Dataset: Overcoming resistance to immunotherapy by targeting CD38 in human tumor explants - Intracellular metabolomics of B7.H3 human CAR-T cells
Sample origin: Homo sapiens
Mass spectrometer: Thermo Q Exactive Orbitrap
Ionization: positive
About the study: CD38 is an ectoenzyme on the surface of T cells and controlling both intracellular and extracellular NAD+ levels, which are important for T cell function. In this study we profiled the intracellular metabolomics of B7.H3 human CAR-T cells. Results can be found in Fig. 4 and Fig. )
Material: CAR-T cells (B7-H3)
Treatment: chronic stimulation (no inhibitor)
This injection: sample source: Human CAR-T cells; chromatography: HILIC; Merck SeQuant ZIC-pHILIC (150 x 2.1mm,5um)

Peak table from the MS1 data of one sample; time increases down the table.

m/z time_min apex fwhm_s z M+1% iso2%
430.110 10.98 3.0e5 16 - - -
318.093 11.00 9.1e5 13 1 13 -
617.949 11.00 6.2e5 27 - - -
346.088 11.00 3.1e5 27 - - -
618.325 11.00 3.0e5 19 - - -
116.082 11.00 2.5e5 54 - - -
447.137 11.00 2.4e5 25 - - -
529.971 11.02 1.4e6 16 1 31 21
571.000 11.02 8.3e5 16 1 28 16
288.083 11.04 4.9e5 16 - - -
711.937 11.06 2.9e5 8 - - -
617.824 11.08 5.0e5 34 - - -
319.161 11.10 5.3e5 15 - - -
706.084 11.10 4.1e5 32 - - -
519.124 11.10 3.2e5 11 1 23 -
376.136 11.10 2.3e5 34 - - -
766.855 11.10 2.2e5 33 - - -
441.146 11.12 6.7e5 13 - - -
185.092 11.12 6.2e5 18 - - -
706.227 11.12 5.6e5 28 - - -
202.119 11.12 3.8e5 19 - - -
175.119 11.12 3.7e5 14 - - -
335.157 11.12 2.9e5 14 - - -
128.954 11.12 2.7e5 19 - - -
261.072 11.16 1.2e6 13 1 8 -
706.370 11.16 2.9e5 27 - - -
206.114 11.18 1.9e6 14 1 7 -
175.144 11.18 1.2e6 14 1 9 -
618.200 11.18 4.3e5 32 - - -
112.087 11.20 1.2e6 21 1 7 -
130.098 11.20 7.1e5 16 - - -
712.151 11.20 3.3e5 11 - - -
229.046 11.20 3.0e5 12 - - -
231.061 11.22 1.1e6 10 1 8 -
314.109 11.22 6.3e5 13 - - -
228.051 11.22 3.1e5 12 - - -
278.087 11.24 2.6e5 20 - - -
274.056 11.25 1.5e6 9 1 12 -
618.075 11.25 6.5e5 27 - - -
405.010 11.25 5.0e5 12 - - -
705.941 11.25 3.4e5 30 - - -
276.196 11.25 2.7e5 387 - - -
252.993 11.27 2.0e6 24 1 7 -
340.088 11.27 2.0e6 26 1 12 -
210.061 11.27 1.9e6 9 1 7 -
181.009 11.27 1.3e6 37 - - -
291.083 11.27 7.4e5 12 - - -
482.998 11.27 6.7e5 21 1 16 -
362.070 11.27 5.8e5 14 - - -
348.071 11.27 5.7e5 35 - - -
291.130 11.27 5.5e5 10 - - -
481.125 11.27 5.5e5 13 1 19 -
321.093 11.27 4.4e5 16 - - -
469.002 11.27 3.2e5 13 - - -
240.143 11.27 3.0e5 394 - - -
484.129 11.27 2.9e5 13 - - -
200.056 11.27 2.8e5 14 - - -
584.090 11.27 2.8e5 12 - - -
322.077 11.27 2.6e5 13 - - -
264.072 11.27 2.5e5 17 - - -
436.934 11.27 2.4e5 23 - - -
231.011 11.29 9.3e5 14 - - -
369.101 11.29 6.2e5 10 - - -
268.967 11.29 3.5e5 16 - - -
767.009 11.29 2.6e5 7 - - -
226.056 11.29 2.2e5 10 - - -
292.114 11.31 5.2e5 24 - - -
366.097 11.31 3.3e5 9 - - -
136.062 11.33 1.9e6 43 - - -
317.062 11.35 5.2e5 12 - - -
193.134 11.35 2.7e5 382 - - -
404.131 11.35 2.2e5 19 - - -
335.073 11.37 8.5e5 10 1 12 -
233.125 11.37 8.0e5 15 - - -
387.065 11.37 4.4e5 15 - - -
330.030 11.37 2.3e5 32 - - -
356.967 11.39 2.8e5 42 - - -
258.061 11.41 1.1e6 12 1 8 -
710.652 11.41 2.8e5 27 - - -
276.119 11.49 3.3e5 19 - - -
434.107 11.51 1.0e6 12 1 8 8
621.445 11.51 9.1e5 34 - - -
247.056 11.51 8.8e5 11 - - -
427.096 11.51 8.0e5 12 1 15 -
431.103 11.51 6.5e5 11 - - -
430.099 11.51 5.1e5 9 - - -
269.038 11.51 2.2e5 9 - - -
145.061 11.53 2.1e6 20 1 5 -
242.642 11.53 6.0e5 15 2 23 -
710.509 11.53 5.1e5 23 - - -
203.103 11.53 2.7e5 85 - - -
198.113 11.55 2.2e5 458 - - -
709.936 11.57 1.9e6 32 - - -
710.079 11.57 1.9e6 32 - - -
621.320 11.57 9.7e5 30 - - -
828.091 11.57 8.7e5 34 3 78 -
128.107 11.57 4.2e5 457 - - -
710.222 11.59 1.6e6 28 - - -
709.793 11.59 1.6e6 30 - - -
277.103 11.59 1.5e6 11 1 13 -
710.365 11.59 9.3e5 27 - - -
827.924 11.59 8.0e5 25 3 115 -
709.649 11.59 5.9e5 28 - - -
273.072 11.59 4.2e5 13 - - -
365.070 11.59 2.7e5 11 - - -
621.194 11.60 7.9e5 27 2 59 -
621.570 11.60 6.9e5 26 - - -
411.112 11.60 4.8e5 14 1 13 -
621.069 11.60 3.3e5 11 - - -
274.975 11.60 2.8e5 33 - - -
408.107 11.60 2.7e5 13 - - -
621.821 11.60 2.6e5 27 - - -
370.074 11.60 2.6e5 11 - - -
304.162 11.64 8.3e5 11 1 10 -
827.757 11.64 4.0e5 22 - - -
442.148 11.64 2.4e5 12 - - -
346.088 11.68 3.5e5 16 - - -
205.155 11.68 3.4e5 16 - - -
251.028 11.70 3.4e5 15 - - -
229.046 11.74 6.0e5 19 - - -
712.365 11.74 2.2e5 14 - - -
311.113 11.78 3.8e5 15 - - -
293.102 11.80 1.7e6 15 1 10 -
309.166 11.84 1.7e6 22 1 13 -
128.954 11.84 4.5e5 27 - - -
386.081 11.86 5.8e5 12 1 14 -
267.119 11.86 4.2e5 18 - - -
369.055 11.94 2.0e6 11 1 14 4
385.028 11.94 2.6e5 9 - - -
207.098 11.96 2.9e5 20 - - -
616.164 11.98 5.9e5 11 1 21 35
257.077 11.98 5.5e5 11 1 12 -
613.160 11.98 5.4e5 11 1 27 -
195.077 11.98 5.1e5 14 1 13 -
329.060 11.98 3.9e5 11 - - -
641.150 11.98 3.7e5 12 1 22 -
186.040 11.98 2.7e5 11 - - -
213.088 11.98 2.5e5 15 - - -
308.585 11.98 2.2e5 11 - - -
310.589 11.98 2.2e5 12 - - -
310.087 12.00 1.2e6 11 - - -
289.067 12.00 3.0e5 11 - - -
366.067 12.02 2.4e5 9 - - -
164.067 12.04 8.3e5 16 1 11 14
265.067 12.04 2.9e5 11 - - -
247.056 12.04 2.4e5 16 - - -
123.041 12.06 1.7e6 14 1 11 13
164.103 12.06 1.3e6 19 1 5 -
195.025 12.06 8.0e5 11 1 11 17
172.024 12.06 5.4e5 13 - - -
265.103 12.06 5.2e5 89 - - -
153.994 12.06 3.9e5 11 - - -
502.004 12.06 3.2e5 14 - - -
156.991 12.06 2.7e5 8 - - -
217.046 12.06 2.7e5 8 - - -
256.951 12.06 2.6e5 12 - - -
141.051 12.06 2.5e5 15 - - -
202.035 12.07 4.2e5 12 - - -
484.977 12.07 4.0e5 15 - - -
156.949 12.13 4.1e5 18 - - -
134.967 12.13 3.7e5 16 - - -
444.033 12.17 2.2e5 14 - - -
317.048 12.19 4.6e5 13 - - -
308.109 12.19 2.5e5 11 - - -
319.078 12.21 5.0e5 17 1 13 -
340.124 12.21 2.3e5 17 - - -
235.093 12.23 1.5e6 24 1 10 -
201.040 12.23 7.1e5 17 1 10 -
284.197 12.23 4.4e5 175 1 18 -
333.057 12.23 2.7e5 8 - - -
142.939 12.25 1.1e6 12 - - -
164.921 12.25 7.2e5 13 - - -
262.888 12.25 6.7e5 9 - - -
364.099 12.25 4.7e5 11 1 14 -
183.965 12.27 2.8e5 12 - - -
215.017 12.35 5.1e5 11 - - -
483.993 12.37 3.3e5 13 - - -
133.106 12.39 5.6e5 85 - - -
70.065 12.43 4.0e5 15 - - -
389.033 12.51 5.0e5 12 1 20 -
315.153 12.51 2.6e5 15 - - -
384.078 12.53 2.5e5 14 - - -
199.144 12.59 2.2e5 23 - - -
319.078 12.61 4.5e5 12 1 14 -
208.046 12.63 2.2e5 15 - - -
144.102 12.67 9.9e5 19 1 8 -
130.087 12.79 2.6e5 19 - - -
261.121 12.83 4.2e5 82 - - -
309.080 12.98 1.6e6 14 1 9 5
524.000 13.08 3.5e5 18 - - -
162.962 13.16 2.5e5 23 - - -
228.196 13.18 9.4e5 458 - - -
152.048 13.18 7.0e5 457 - - -
262.140 13.20 7.8e5 30 1 13 -
184.944 13.20 2.6e5 23 - - -
187.144 13.22 3.1e5 411 - - -
178.085 13.22 2.7e5 21 - - -
714.477 13.24 3.4e5 5 - - -
246.181 13.32 1.3e6 21 1 11 -
88.076 13.32 1.2e6 477 - - -
388.175 13.32 3.5e5 21 - - -
714.727 13.34 5.2e5 24 - - -
714.644 13.36 4.7e5 21 - - -
194.118 13.40 6.4e5 458 - - -
128.071 13.40 4.3e5 31 - - -
205.119 13.40 3.6e5 43 - - -
218.187 13.42 1.9e6 32 1 11 -
84.081 13.42 5.6e5 20 - - -
109.101 13.42 4.8e5 455 - - -
170.118 13.42 3.0e5 457 - - -
154.124 13.44 1.2e6 19 - - -
129.102 13.44 4.7e5 19 - - -
191.077 13.44 3.6e5 15 - - -
90.095 13.46 6.3e5 21 - - -
199.091 13.46 3.8e5 17 - - -
779.610 13.46 3.3e5 12 - - -
154.130 13.46 2.8e5 19 - - -
714.979 13.46 2.5e5 11 - - -
248.124 13.48 6.4e5 34 1 12 -
136.100 13.48 5.4e5 19 - - -
714.811 13.48 4.7e5 37 - - -
714.895 13.54 4.4e5 15 - - -
135.088 13.56 4.1e5 31 - - -
779.520 13.56 2.7e5 20 - - -
235.093 13.66 5.1e5 18 - - -
714.561 13.71 4.3e5 8 - - -
101.071 13.73 1.4e6 39 1 4 -
202.181 13.73 5.4e5 457 1 15 -
202.119 13.73 3.4e5 53 - - -
199.143 13.73 2.2e5 18 - - -
709.792 13.75 2.5e5 8 - - -
70.065 13.77 4.5e5 8 - - -
175.110 13.79 1.6e6 15 - - -
175.183 13.81 5.4e5 15 - - -
175.107 13.83 4.9e5 26 - - -
779.701 13.83 3.3e5 11 - - -
116.071 13.85 1.7e6 18 - - -
74.097 13.85 6.4e5 424 - - -
175.180 13.85 5.7e5 19 - - -
714.894 13.85 3.4e5 18 - - -
175.134 13.85 3.3e5 27 - - -
169.134 13.85 2.9e5 370 - - -
185.118 13.87 4.6e5 11 - - -
155.107 13.87 4.3e5 455 - - -
175.059 13.89 5.5e5 11 - - -
714.477 13.89 4.9e5 4 2 90 -
779.791 13.89 2.2e5 9 - - -
197.101 13.91 1.5e6 20 - - -
157.109 13.91 6.8e5 25 - - -
185.134 13.91 4.6e5 21 - - -
184.130 13.93 1.3e6 23 - - -
138.106 13.93 8.0e5 13 - - -
219.083 13.93 7.5e5 19 - - -
70.065 13.93 6.1e5 9 - - -
386.207 13.93 5.6e5 15 - - -
253.097 13.93 5.4e5 25 - - -
207.109 13.93 4.6e5 19 - - -
114.103 13.93 3.5e5 25 - - -
219.109 13.93 2.6e5 19 - - -
144.139 13.95 3.3e5 445 - - -
175.127 13.97 2.0e6 26 - - -
187.225 13.97 9.1e5 490 - - -
127.098 13.97 8.1e5 16 - - -
122.085 13.97 5.3e5 26 - - -
167.104 14.01 7.1e5 27 - - -
175.132 14.01 5.6e5 18 - - -
187.132 14.01 3.7e5 26 - - -
175.093 14.01 3.3e5 16 - - -
175.105 14.01 3.2e5 14 - - -
177.119 14.01 2.6e5 25 - - -
159.096 14.01 2.5e5 19 - - -
112.087 14.03 1.3e6 53 1 7 -
175.056 14.03 5.4e5 25 - - -
714.727 14.03 4.7e5 11 - - -
185.120 14.05 5.6e5 16 - - -
136.103 14.07 2.2e5 21 - - -
175.058 14.11 4.8e5 8 - - -
147.077 14.13 1.1e6 41 - - -
129.066 14.13 4.5e5 52 - - -
229.130 14.13 3.5e5 44 - - -
120.095 14.15 4.8e5 51 - - -
175.113 14.16 8.4e5 8 - - -
168.139 14.22 5.6e5 454 - - -
189.135 14.36 1.4e6 23 1 8 -
83.061 14.42 1.6e6 157 - - -
156.077 14.52 8.7e5 118 - - -
400.888 14.54 2.4e5 168 - - -
235.093 14.56 1.6e6 25 1 10 -
322.910 14.56 3.3e5 169 - - -
119.082 14.60 1.3e6 39 1 5 -
236.124 14.68 3.2e5 26 - - -
166.071 14.80 5.9e5 112 - - -
120.066 14.82 3.6e5 167 - - -
221.113 14.86 8.3e5 32 1 7 -
203.103 14.88 7.0e5 32 1 9 -
257.933 15.48 9.9e5 19 - - -
262.888 15.50 5.5e5 19 - - -
284.197 15.50 4.2e5 165 - - -
284.870 15.50 3.6e5 18 - - -
173.137 15.55 2.7e5 454 - - -
75.055 16.01 2.3e5 42 - - -
236.124 16.17 3.2e5 31 - - -
176.103 16.25 2.2e6 25 1 7 -
351.938 16.27 2.7e5 167 - - -
139.018 16.51 6.4e5 8 - - -
97.992 16.51 4.9e5 5 - - -
141.051 16.51 3.6e5 5 - - -
122.007 16.51 2.4e5 5 - - -
197.017 16.55 2.5e5 163 - - -
198.001 16.55 2.4e5 149 - - -
261.121 16.65 4.7e5 154 - - -
304.900 16.65 2.8e5 213 - - -
163.072 16.75 1.5e6 32 1 5 3
143.040 16.77 8.5e5 183 - - -
164.103 16.77 5.7e5 61 - - -
98.071 16.81 3.5e5 6 - - -
202.217 16.87 1.3e6 453 - - -
374.904 16.95 4.3e5 96 - - -
194.118 16.95 3.8e5 7 - - -
148.061 16.97 5.0e5 20 - - -
244.933 16.99 2.7e5 192 - - -
296.072 16.99 2.4e5 211 - - -
344.893 17.01 2.3e5 10 1 18 -
144.928 17.03 7.4e5 18 - - -
266.915 17.03 2.2e5 11 - - -
250.892 17.07 2.9e5 20 - - -
146.165 17.09 1.5e6 18 1 8 -
105.066 17.09 4.3e5 19 - - -
135.077 17.11 5.6e5 19 - - -
250.178 17.13 3.1e5 14 - - -
250.051 17.13 2.3e5 17 - - -
130.159 17.17 2.0e6 5 - - -
234.077 17.17 2.0e6 21 1 8 5
194.115 17.17 1.3e6 9 1 9 -
146.154 17.17 2.5e5 24 - - -
140.972 17.19 4.5e5 14 - - -
180.964 17.23 4.4e5 14 - - -
356.856 17.23 2.2e5 7 - - -
166.091 17.25 1.0e6 23 - - -
83.060 17.25 9.3e5 13 - - -
212.033 17.25 7.8e5 19 - - -
166.975 17.25 2.7e5 6 - - -
128.916 17.27 5.9e5 7 - - -
131.163 17.29 2.5e5 24 - - -
286.928 17.29 2.5e5 12 - - -
128.937 17.31 6.9e5 10 - - -
106.972 17.31 5.9e5 13 - - -
128.946 17.32 1.5e6 18 - - -
209.942 17.32 3.6e5 15 - - -
442.901 17.34 5.4e5 8 - - -
274.789 17.34 3.6e5 18 - - -
128.972 17.36 5.5e5 9 - - -
582.341 17.36 3.5e5 9 - - -
817.721 17.38 8.4e5 15 - - -
959.757 17.38 7.8e5 10 - - -
666.323 17.38 7.6e5 23 - - -
528.888 17.38 5.0e5 31 - - -
381.904 17.38 4.9e5 15 - - -
315.906 17.38 4.7e5 45 - - -
234.928 17.40 1.2e6 23 - - -
824.766 17.40 1.2e6 34 - - -
834.288 17.40 8.3e5 31 - - -
292.877 17.40 7.6e5 29 - - -
168.938 17.40 6.5e5 7 - - -
854.796 17.40 5.7e5 22 - - -
806.763 17.40 4.0e5 11 - - -
466.843 17.42 1.3e6 35 - - -
939.749 17.42 1.0e6 9 - - -
926.786 17.42 8.1e5 10 - - -
708.314 17.42 7.1e5 17 - - -
918.269 17.42 5.6e5 18 - - -
209.973 17.42 4.9e5 17 - - -
949.267 17.42 4.8e5 14 - - -
750.804 17.42 4.1e5 7 - - -
91.735 17.42 2.7e5 17 - - -
316.921 17.42 2.4e5 6 - - -
128.916 17.44 1.4e6 9 - - -
835.758 17.44 9.0e5 13 - - -
572.852 17.44 8.1e5 34 - - -
292.921 17.44 7.8e5 40 - - -
697.322 17.44 7.7e5 33 - - -
527.888 17.44 7.1e5 32 - - -
128.942 17.44 6.0e5 23 - - -
168.954 17.44 5.3e5 17 - - -
75.200 17.44 4.4e5 38 - - -
79.646 17.44 3.9e5 37 - - -
932.705 17.46 2.1e6 34 - - -
687.802 17.46 1.9e6 33 - - -
866.727 17.46 1.9e6 14 - - -
855.767 17.46 1.8e6 34 - - -
128.963 17.46 1.3e6 18 - - -
907.779 17.46 1.2e6 35 - - -
739.815 17.46 1.1e6 38 - - -
426.869 17.46 1.0e6 39 - - -
721.779 17.46 9.7e5 22 - - -
792.295 17.46 9.5e5 11 - - -
837.721 17.46 8.1e5 10 - - -
549.870 17.46 7.6e5 41 - - -
827.742 17.46 6.8e5 35 - - -
332.869 17.46 6.0e5 33 - - -
